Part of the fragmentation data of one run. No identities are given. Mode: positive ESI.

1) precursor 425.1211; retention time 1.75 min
<peak_mz>273.0414 299.0882 311.0882 425.1148</peak_mz>
<intensity>7.4 12.2 20.6 100.0</intensity>

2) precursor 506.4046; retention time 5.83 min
<peak_mz>73.0286 86.0964 104.1068 132.1017 506.4043</peak_mz>
<intensity>4.4 3.3 100.0 14.4 64.7</intensity>

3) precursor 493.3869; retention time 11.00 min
<peak_mz>79.0542 81.0701 83.0492 83.0859 93.0700 95.0855 105.0699 107.0853 109.1013 119.0853 121.1010 135.1178 136.0392 230.9986 243.0375 321.2382 340.2710 369.7982 493.3858</peak_mz>
<intensity>4.5 13.1 4.1 4.5 6.8 11.8 4.6 6.7 6.5 5.7 6.0 4.0 3.8 4.3 4.5 4.2 6.0 4.9 100.0</intensity>

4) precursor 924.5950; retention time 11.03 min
<peak_mz>415.2815 514.2922 532.3024 924.5935</peak_mz>
<intensity>3.0 13.0 100.0 87.8</intensity>

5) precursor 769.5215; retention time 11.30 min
<peak_mz>91.8584 93.0695 95.0852 119.0853 229.9009 357.2784 358.2809 769.5198</peak_mz>
<intensity>5.9 5.0 6.6 7.8 4.8 12.0 10.5 100.0</intensity>

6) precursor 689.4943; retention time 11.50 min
<peak_mz>78.9583 269.1353 409.2551 631.4005 689.4958</peak_mz>
<intensity>4.7 60.2 60.4 4.5 100.0</intensity>

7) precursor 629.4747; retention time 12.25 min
<peak_mz>71.0858 85.1012 89.0597 117.0689 117.9920 121.0646 129.0334 133.0856 136.1500 165.0907 174.2080 204.8047 211.9746 265.0087 359.2101 485.3453 629.4778</peak_mz>
<intensity>9.0 5.1 10.6 4.8 4.7 7.4 4.6 8.1 5.1 7.0 5.3 4.2 4.5 4.3 5.9 5.6 100.0</intensity>

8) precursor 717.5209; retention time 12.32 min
<peak_mz>71.0857 85.1012 89.0596 121.0653 129.9319 133.0861 327.9975 339.2457 375.2479 417.2607 435.2707 467.3509 471.2304 717.5253</peak_mz>
<intensity>11.3 5.6 13.6 4.1 3.7 5.6 4.4 4.2 5.5 9.9 10.6 4.1 3.9 100.0</intensity>

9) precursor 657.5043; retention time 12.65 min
<peak_mz>79.0542 81.0335 81.0700 91.0542 93.0698 95.0853 103.0386 105.0697 107.0852 109.1011 113.0595 119.0852 121.1010 133.1009 145.1001 147.1174 159.1169 357.2791 375.2510 579.4759 639.4943 657.5059</peak_mz>
<intensity>9.9 11.2 21.9 17.6 20.6 22.1 18.0 15.6 10.3 9.6 10.2 11.6 21.8 12.5 9.1 12.7 8.6 15.3 8.8 16.1 8.9 100.0</intensity>

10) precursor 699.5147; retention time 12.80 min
<peak_mz>78.9274 81.0698 97.1011 105.0003 113.9457 119.0862 185.8232 357.8021 373.3705 401.2645 417.2592 419.2797 550.9452 627.7180 699.5167</peak_mz>
<intensity>4.2 10.8 8.4 8.5 5.3 5.0 5.7 5.2 5.7 12.3 9.2 7.4 6.0 7.4 100.0</intensity>

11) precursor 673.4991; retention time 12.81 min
<peak_mz>71.0859 81.0336 81.0703 95.0491 95.0853 99.0801 107.0487 107.0853 119.0855 121.1009 147.1167 277.2157 297.1160 373.2361 375.2498 391.2425 460.1158 673.5021</peak_mz>
<intensity>6.8 5.5 6.2 6.2 4.5 10.2 5.5 5.6 4.3 8.6 5.4 14.3 3.9 6.3 11.3 5.2 4.1 100.0</intensity>

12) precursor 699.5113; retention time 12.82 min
<peak_mz>81.0699 98.9513 105.0005 107.0865 119.0849 252.2672 264.2667 401.2664 647.0471 699.5174</peak_mz>
<intensity>12.4 6.9 7.9 6.5 6.8 7.0 6.8 16.4 6.9 100.0</intensity>

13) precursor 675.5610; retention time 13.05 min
<peak_mz>81.0332 81.0702 92.9136 93.0699 95.0851 107.0848 289.1890 357.2798 378.2739 398.8378</peak_mz>
<intensity>33.4 35.2 34.0 40.3 58.0 38.7 32.7 100.0 37.0 33.3</intensity>

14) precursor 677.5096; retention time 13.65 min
<peak_mz>81.0700 95.0491 95.0851 109.1010 145.1007 176.1939 278.2578 306.7832 401.2676 409.2257 435.2844 677.5101</peak_mz>
<intensity>5.9 11.3 5.6 6.0 5.1 4.9 5.6 5.6 13.0 6.0 6.9 100.0</intensity>

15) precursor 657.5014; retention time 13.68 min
<peak_mz>79.0544 81.0336 81.0700 83.0857 85.0284 91.0540 95.0855 106.0496 109.1013 121.1014 145.0607 207.7887 277.2162 281.2708 295.8511 309.2591 317.2476 355.8708 375.2488 404.7655 422.0763 657.5056</peak_mz>
<intensity>5.3 6.5 11.0 5.7 5.2 4.7 8.6 12.0 4.3 5.3 14.5 4.9 6.2 4.5 4.7 7.2 9.7 4.8 8.0 5.0 5.0 100.0</intensity>

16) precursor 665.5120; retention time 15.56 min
<peak_mz>81.0334 81.0698 95.0489 95.0855 107.0491 187.1405 220.0020 241.8538 305.2451 374.4433 383.2531 436.9854 496.2733 497.2691 503.4756 601.5168 609.3942 665.5118</peak_mz>
<intensity>10.9 5.5 13.3 5.4 4.0 4.3 4.5 5.1 6.0 5.2 6.7 4.8 5.5 8.1 4.8 5.2 5.0 100.0</intensity>

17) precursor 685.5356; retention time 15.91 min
<peak_mz>185.2345 401.2664 403.2806 416.1213 685.5389</peak_mz>
<intensity>4.6 19.8 20.7 5.6 100.0</intensity>

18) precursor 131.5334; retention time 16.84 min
<peak_mz>73.0285 78.9989 87.0041 88.0042 90.9031 97.0094 113.9635 115.9638 116.9718</peak_mz>
<intensity>4.5 3.7 2.9 100.0 2.5 21.3 2.5 30.4 6.4</intensity>

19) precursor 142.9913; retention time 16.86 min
<peak_mz>70.0128 72.9373 79.0180 88.0231 114.9657 118.9672 119.9679 119.9749 132.9762</peak_mz>
<intensity>23.3 2.4 100.0 29.0 3.2 20.7 4.7 2.8 2.3</intensity>

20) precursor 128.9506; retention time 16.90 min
<peak_mz>70.9420 77.0011 85.0068 86.0063 94.0120 95.0115 105.9551 111.9682 118.9672 122.0192 123.9655</peak_mz>
<intensity>2.9 8.6 34.2 100.0 4.8 10.9 3.0 39.6 3.9 3.5 4.0</intensity>

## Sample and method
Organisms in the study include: Homo sapiens, Solanum lycopersicum
MS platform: Q Exactive
This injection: material: mixture of extracts; group: mixture percent fecal 1_fecal 2_tomato_serum: 75_0_0_25; method: C18-RTshift chromatography, positive mode, Q Exactive; extract: 70/30 methanol/water, SPE
Data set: Gradient benchmark dataset for ordination methods (q-Orbitrap data only)
